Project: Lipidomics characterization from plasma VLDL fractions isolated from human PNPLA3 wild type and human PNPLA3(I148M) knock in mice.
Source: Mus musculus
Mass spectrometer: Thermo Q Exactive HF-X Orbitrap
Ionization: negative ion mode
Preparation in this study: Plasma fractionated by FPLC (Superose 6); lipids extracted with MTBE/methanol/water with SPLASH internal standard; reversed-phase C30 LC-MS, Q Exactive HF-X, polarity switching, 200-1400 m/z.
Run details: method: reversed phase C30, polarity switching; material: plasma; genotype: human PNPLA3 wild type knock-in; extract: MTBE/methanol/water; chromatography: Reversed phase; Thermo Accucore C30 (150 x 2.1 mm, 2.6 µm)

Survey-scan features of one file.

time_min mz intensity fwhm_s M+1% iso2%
13.61 248.927 7.7e4 11 - -
13.61 249.015 7.5e4 9 - -
13.62 249.964 1.3e5 14 - -
13.64 640.811 6.5e4 10 - -
13.65 403.093 1.0e5 22 - -
13.65 250.160 8.3e4 34 - -
13.65 303.914 6.4e4 14 - -
13.65 492.857 4.9e4 13 - -
13.67 350.868 1.5e5 21 - -
13.67 339.904 9.0e4 41 - -
13.67 562.874 8.8e4 22 - -
13.67 352.854 8.7e4 6 - -
13.68 200.919 8.3e4 16 - -
13.68 371.902 8.3e4 17 - -
13.68 249.214 7.3e4 16 - -
13.70 455.411 1.1e5 44 - -
13.70 248.730 8.3e4 11 - -
13.70 301.525 6.0e4 20 - -
13.70 634.882 5.6e4 13 - -
13.71 278.111 7.9e4 12 - -
13.71 311.169 7.1e4 25 - -
13.71 355.087 6.3e4 8 - -
13.73 702.509 6.6e4 7 - -
13.73 534.931 6.5e4 11 - -
13.74 430.928 5.8e4 8 - -
13.75 616.870 7.0e4 31 - -
13.75 386.130 6.5e4 5 - -
13.77 212.965 5.1e4 5 - -
13.78 757.648 1.8e5 14 62 -
13.78 403.093 9.3e4 27 - -
13.80 770.961 7.4e4 9 - -
13.80 840.946 6.5e4 18 - -
13.81 688.958 8.3e4 15 - -
13.81 218.078 6.1e4 10 - -
13.83 247.795 7.5e4 40 - -
13.86 248.928 7.6e4 11 - -
13.86 482.958 6.8e4 6 - -
13.87 249.964 1.3e5 11 - -
13.87 825.635 8.3e4 6 - -
13.87 301.526 6.0e4 8 - -
13.89 399.960 7.9e4 12 - -
13.90 536.864 6.8e4 33 - -
13.90 386.130 5.8e4 8 - -
13.95 393.943 9.6e4 5 - -
13.95 735.582 8.9e4 21 - -
13.95 237.076 7.3e4 14 - -
13.95 287.070 5.3e4 6 - -
13.95 586.838 4.5e4 6 - -
13.96 249.964 1.1e5 8 - -
13.96 453.432 9.5e4 47 - -
13.96 248.831 7.8e4 10 - -
13.96 610.842 7.4e4 10 - -
13.96 245.989 6.1e4 16 - -
13.98 236.930 1.9e5 4 - -
13.98 303.914 1.7e5 4 - -
13.98 250.981 1.6e5 82 - -
13.98 299.919 1.4e5 10 - -
13.98 350.867 1.3e5 4 - -
13.98 285.909 6.5e4 17 - -
13.98 209.154 6.3e4 8 - -
13.99 353.955 9.7e4 58 - -
13.99 778.561 9.6e4 11 - -
13.99 325.184 7.6e4 27 - -
13.99 658.819 5.9e4 11 - -
14.01 216.118 6.0e4 11 - -
14.03 701.585 8.6e4 19 - -
14.03 484.955 7.9e4 25 - -
14.03 411.385 7.5e4 10 - -
14.03 259.936 6.8e4 5 - -
14.05 550.945 9.6e4 51 - -
14.05 443.152 8.7e4 15 - -
14.05 762.602 6.3e4 5 - -
14.06 357.115 8.3e4 7 - -
14.06 689.585 5.9e4 9 - -
14.06 414.125 5.7e4 5 - -
14.08 756.945 7.9e4 10 - -
14.08 467.948 7.7e4 12 - -
14.08 292.090 6.0e4 12 - -
14.08 439.889 5.1e4 12 - -
14.09 290.119 8.9e4 12 - -
14.09 719.587 6.9e4 28 - -
14.09 301.525 6.5e4 12 - -
14.11 248.827 8.8e4 20 - -
14.11 552.942 6.4e4 8 - -
14.12 249.964 1.4e5 11 - -
14.12 237.076 7.9e4 5 - -
14.14 311.169 9.5e4 53 - -
14.15 231.110 6.7e4 5 - -
14.17 709.648 9.0e4 12 - -
14.17 814.602 7.4e4 22 - -
14.18 248.730 1.3e5 30 - -
14.18 362.941 8.3e4 20 - -
14.18 329.159 6.5e4 5 - -
14.20 224.918 1.5e5 51 - -
14.20 440.890 6.2e4 7 - -
14.21 228.905 1.1e5 10 - -
14.21 247.983 5.3e4 13 - -
14.23 231.048 9.9e4 18 - -
14.23 357.153 6.3e4 11 - -
14.24 243.060 7.5e4 27 - -
14.24 534.932 5.1e4 13 - -
14.26 250.160 9.9e4 14 - -
14.26 346.997 8.1e4 19 - -
14.26 247.795 8.0e4 23 - -
14.26 770.962 5.8e4 25 - -
14.26 830.592 5.1e4 8 - -
14.27 790.540 7.3e4 5 - -
14.29 350.868 8.9e4 9 - -
14.30 472.936 7.0e4 10 - -
14.32 652.829 1.3e5 9 - -
14.32 640.810 9.6e4 7 - -
14.32 756.946 7.5e4 11 - -
14.33 582.882 9.6e4 42 - -
14.33 731.623 7.2e4 6 - -
14.35 249.964 1.1e5 14 - -
14.35 249.214 9.1e4 20 - -
14.35 550.881 8.9e4 45 - -
14.35 562.874 6.3e4 9 - -
14.36 248.937 1.5e5 8 - -
14.36 287.069 9.8e4 50 - -
14.36 414.125 8.0e4 31 - -
14.36 285.909 7.8e4 14 - -
14.36 658.820 7.7e4 5 - -
14.39 208.049 6.5e4 5 - -
14.41 249.010 1.5e5 12 - -
14.42 249.118 1.1e5 17 - -
14.42 688.958 9.2e4 55 - -
14.44 259.936 6.6e4 12 - -
14.44 415.925 4.9e4 8 - -
14.45 218.078 6.9e4 9 - -
14.45 534.932 5.7e4 15 - -
14.45 216.118 5.1e4 9 - -
14.47 355.087 9.4e4 31 - -
14.47 482.958 9.2e4 49 - -
14.47 586.838 7.6e4 21 - -
14.48 1044.858 1.4e5 10 - -
14.48 317.097 9.1e4 36 - -
14.48 536.864 8.9e4 66 - -
14.48 484.955 8.5e4 18 - -
14.48 455.152 8.4e4 29 - -
14.48 262.990 8.1e4 40 - -
14.48 466.945 7.1e4 9 - -
14.48 495.479 6.7e4 14 - -
14.48 581.528 5.6e4 12 - -
14.48 440.419 5.1e4 5 - -
14.49 640.811 1.1e5 22 - -
14.49 243.060 1.0e5 20 - -
14.49 652.829 9.2e4 16 - -
14.49 540.858 8.0e4 32 - -
14.49 231.110 7.2e4 21 - -
14.49 329.158 6.3e4 16 - -
14.49 1111.882 5.7e4 5 - -
14.51 290.119 1.1e5 46 - -
14.51 202.918 9.1e4 47 - -
14.51 552.943 8.3e4 20 - -
14.51 358.087 8.0e4 21 - -
14.51 230.041 7.4e4 92 - -
14.51 413.091 5.3e4 13 - -
14.53 248.828 1.0e5 9 - -
14.53 1045.862 8.8e4 9 - -
14.53 1075.885 8.3e4 5 - -
14.53 640.626 8.2e4 6 - -
14.53 582.882 8.1e4 35 - -
14.53 203.060 7.2e4 37 - -
14.53 500.906 7.2e4 23 - -
14.53 245.989 6.9e4 14 - -
14.54 467.448 9.0e4 47 - -
14.54 471.943 5.9e4 7 - -
14.56 396.892 9.9e4 16 - -
14.56 507.208 8.4e4 69 - -
14.56 642.807 7.0e4 36 - -
14.56 590.899 6.4e4 5 - -
14.56 616.871 5.6e4 14 - -
14.56 602.854 4.9e4 6 - -
14.57 399.960 6.0e4 9 - -
14.57 229.107 4.4e4 5 - -
14.58 228.905 1.3e5 8 - -
14.58 443.151 8.9e4 88 - -
14.60 425.400 9.3e4 56 - -
14.60 237.076 7.8e4 28 - -
14.60 232.932 6.8e4 5 - -
14.60 237.931 6.4e4 10 - -
14.62 542.856 5.5e4 10 - -
14.63 582.909 7.4e4 69 - -
14.63 814.601 7.0e4 27 - -
14.63 260.916 6.8e4 6 - -
14.63 247.983 5.7e4 7 - -
14.65 249.964 1.4e5 12 - -
14.65 300.082 7.1e4 67 - -
14.65 658.820 5.9e4 10 - -
14.66 766.540 1.2e5 6 - -
14.66 568.893 8.8e4 82 - -
14.66 301.527 5.4e4 15 - -
14.66 216.118 5.1e4 5 - -
14.67 248.937 2.0e5 9 - -
14.67 350.867 9.8e4 14 - -
14.67 238.008 8.9e4 89 - -
14.67 218.078 6.9e4 9 - -
14.67 638.813 5.4e4 6 - -
14.69 239.903 6.8e4 11 - -
14.69 372.901 6.6e4 8 - -
14.70 250.160 9.3e4 14 - -
14.70 248.933 8.7e4 9 - -
14.70 346.997 8.0e4 14 - -
14.72 249.115 8.7e4 8 - -
14.73 224.921 1.3e5 12 - -
14.73 500.906 9.1e4 44 - -
14.73 235.919 7.6e4 39 - -
14.73 455.411 6.8e4 32 - -
14.73 227.028 6.4e4 21 - -
14.75 357.115 8.3e4 16 - -
14.75 576.883 6.3e4 20 - -
14.78 719.588 7.8e4 6 - -
14.78 231.049 6.9e4 20 - -
14.78 208.073 5.7e4 4 - -
14.81 249.964 1.3e5 4 - -
14.82 248.831 1.1e5 12 - -
14.82 624.860 8.2e4 75 - -
14.82 756.946 7.2e4 25 - -
14.82 467.948 6.5e4 6 - -
14.82 342.054 4.5e4 10 - -
14.84 325.184 9.1e4 20 - -
14.84 262.990 7.7e4 11 - -
14.84 243.060 7.5e4 6 - -
14.84 399.960 6.1e4 14 - -
14.85 253.145 8.2e4 25 - -
14.85 209.154 7.6e4 16 - -
14.87 249.964 1.2e5 4 - -
14.87 413.091 6.2e4 8 - -
14.88 362.942 9.4e4 31 - -
14.88 372.127 8.3e4 25 - -
14.88 237.076 7.6e4 23 - -
14.88 301.115 5.8e4 9 - -
14.88 466.945 5.4e4 17 - -
14.90 742.540 1.4e5 14 55 -
14.91 339.905 9.1e4 27 - -
14.91 259.936 6.5e4 8 - -
14.93 249.964 1.5e5 4 - -
14.94 216.118 6.9e4 14 - -
14.94 208.049 6.4e4 10 - -
14.94 471.944 5.2e4 10 - -
14.96 346.997 9.1e4 19 - -
14.96 709.648 7.7e4 34 - -
14.97 280.090 9.8e4 73 - -
14.97 1095.853 9.5e4 9 - -
14.97 701.585 8.7e4 27 - -
14.97 357.116 8.7e4 22 - -
14.97 288.936 7.3e4 22 - -
14.97 511.474 7.2e4 11 - -
14.97 301.526 7.1e4 11 - -
14.97 355.088 6.4e4 19 - -
14.99 538.926 7.6e4 10 - -
15.00 550.945 6.4e4 18 - -
15.01 455.152 7.3e4 14 - -
15.03 231.110 6.0e4 24 - -
15.03 260.916 5.7e4 8 - -
15.04 856.608 8.3e4 8 - -
15.04 218.078 6.9e4 25 - -
15.04 350.867 6.5e4 13 - -
15.07 362.941 8.0e4 19 - -
15.09 224.921 1.0e5 10 - -
15.09 230.098 5.3e4 4 - -
15.10 208.073 1.2e5 23 - -
15.10 248.730 1.1e5 35 - -
15.10 231.048 6.3e4 10 - -
15.12 249.964 1.5e5 13 - -
15.12 325.184 9.0e4 9 - -
15.12 239.903 7.0e4 7 - -
15.12 439.889 5.8e4 22 - -
15.12 638.812 5.0e4 4 - -
15.12 758.942 4.8e4 4 - -
15.12 212.965 4.5e4 5 - -
15.13 248.830 1.1e5 31 - -
15.13 216.118 8.5e4 9 - -
15.13 315.082 8.1e4 16 - -
15.13 357.153 6.7e4 14 - -
15.15 304.914 1.1e5 129 - -
15.15 484.955 7.5e4 4 - -
15.16 735.582 1.1e5 11 - -
15.16 709.647 7.6e4 11 - -
15.16 372.127 7.3e4 16 - -
15.18 247.795 1.0e5 80 - -
15.18 250.160 9.9e4 51 - -
15.18 369.103 9.7e4 68 - -
15.18 642.807 5.8e4 5 - -
15.19 640.810 6.9e4 15 - -
15.21 425.401 1.1e5 41 - -
15.21 232.932 1.0e5 6 - -
15.21 393.943 8.5e4 17 - -
15.21 357.116 7.7e4 22 - -
15.21 552.942 7.2e4 11 - -
15.21 209.927 4.9e4 11 - -
15.22 249.117 1.1e5 64 - -
15.22 472.936 4.8e4 8 - -
15.24 793.629 6.6e4 9 - -
15.25 224.917 1.4e5 42 - -
15.25 355.087 1.0e5 11 - -
15.25 225.897 9.8e4 5 - -
15.25 339.905 8.3e4 11 - -
15.25 658.819 7.5e4 12 - -
15.25 247.983 6.9e4 6 - -
15.26 278.111 8.7e4 41 - -
15.26 482.957 6.3e4 13 - -
15.28 238.008 9.1e4 77 - -
15.28 840.945 8.7e4 20 - -
15.28 652.829 7.7e4 17 - -
15.28 736.586 6.2e4 10 - -
15.29 920.951 7.1e4 12 - -
15.29 236.106 5.6e4 6 - -
15.29 260.916 5.2e4 10 - -
15.31 202.918 8.0e4 12 - -
15.31 219.098 7.4e4 41 - -
15.31 239.903 6.3e4 13 - -
15.32 248.932 9.9e4 5 - -
15.34 325.184 7.0e4 8 - -
15.35 249.964 1.3e5 32 - -
15.35 701.585 8.6e4 60 - -
15.35 317.097 8.1e4 28 - -
15.37 640.810 6.7e4 15 - -
15.38 756.945 9.3e4 57 - -
15.38 550.945 8.6e4 7 - -
15.40 560.876 1.2e5 22 - -
15.41 301.526 6.3e4 18 - -
15.41 216.118 6.1e4 12 - -
15.41 616.871 5.9e4 11 - -
15.41 509.494 5.8e4 10 - -
15.43 290.119 1.0e5 27 - -
15.44 243.060 9.3e4 19 - -
15.46 249.009 1.9e5 14 - -
15.46 350.868 9.3e4 11 - -
15.46 262.990 8.7e4 21 - -
15.46 468.451 5.6e4 8 - -
15.47 371.902 8.5e4 65 - -
15.49 248.730 1.4e5 13 - -
15.49 249.214 9.3e4 24 - -
15.50 225.897 9.8e4 21 - -
15.50 688.958 8.3e4 22 - -
15.50 536.864 7.9e4 27 - -
15.50 203.060 5.9e4 10 - -
15.50 329.158 5.4e4 7 - -
15.52 550.881 8.8e4 14 - -
15.52 735.583 7.9e4 14 - -
15.53 247.983 6.8e4 10 - -
15.53 209.926 6.6e4 17 - -
15.54 624.860 9.8e4 15 - -
15.54 709.648 7.9e4 8 - -
15.54 218.078 7.8e4 10 - -
15.56 482.958 8.5e4 11 - -
15.57 814.601 9.0e4 38 - -
15.57 288.936 7.9e4 14 - -
15.57 455.152 7.6e4 39 - -
15.57 762.602 7.5e4 13 - -
15.57 315.082 7.3e4 6 - -
15.57 231.048 6.2e4 19 - -
15.59 743.596 5.9e4 8 - -
15.60 358.086 6.8e4 9 - -
15.60 411.385 5.7e4 5 - -
15.62 236.930 1.4e5 17 - -
15.62 362.941 8.6e4 35 - -
15.63 507.207 9.9e4 78 - -
15.63 278.111 8.9e4 11 - -
15.63 300.082 8.5e4 17 - -
15.63 259.936 8.1e4 32 - -
15.65 568.893 1.3e5 23 - -
15.65 287.070 9.0e4 49 - -
15.65 203.060 7.8e4 6 - -
15.65 219.098 7.4e4 6 - -
15.65 770.960 6.5e4 8 - -
15.65 793.630 5.5e4 10 - -
15.68 446.906 1.6e5 41 - -
15.68 536.929 8.5e4 12 - -
15.69 357.117 8.6e4 5 - -
15.69 306.919 7.2e4 9 - -
15.69 719.587 7.1e4 12 - -
15.69 467.949 5.5e4 6 - -
15.69 292.090 5.2e4 11 - -
15.71 249.120 8.9e4 21 - -
15.71 550.945 7.1e4 7 - -
15.72 237.076 9.0e4 63 - -
15.72 690.955 7.2e4 14 - -
15.72 540.924 4.8e4 6 - -
15.72 208.049 4.5e4 7 - -
15.74 317.097 8.9e4 33 - -
15.74 610.843 6.2e4 6 - -
15.75 325.184 9.2e4 19 - -
15.75 500.907 7.8e4 11 - -
15.77 685.589 1.4e5 11 - -
15.77 396.891 9.8e4 152 - -
15.77 339.904 7.5e4 7 - -
15.78 224.915 1.5e5 25 - -
15.78 753.577 1.0e5 5 - -
15.78 652.828 7.1e4 13 - -
15.78 457.167 6.2e4 13 - -
15.80 350.868 1.1e5 13 - -
15.80 369.103 8.7e4 34 - -
15.80 248.730 8.6e4 9 - -
15.80 357.153 8.3e4 26 - -
15.80 414.125 7.9e4 4 - -
15.80 227.028 6.7e4 24 - -
15.80 312.911 6.3e4 5 - -
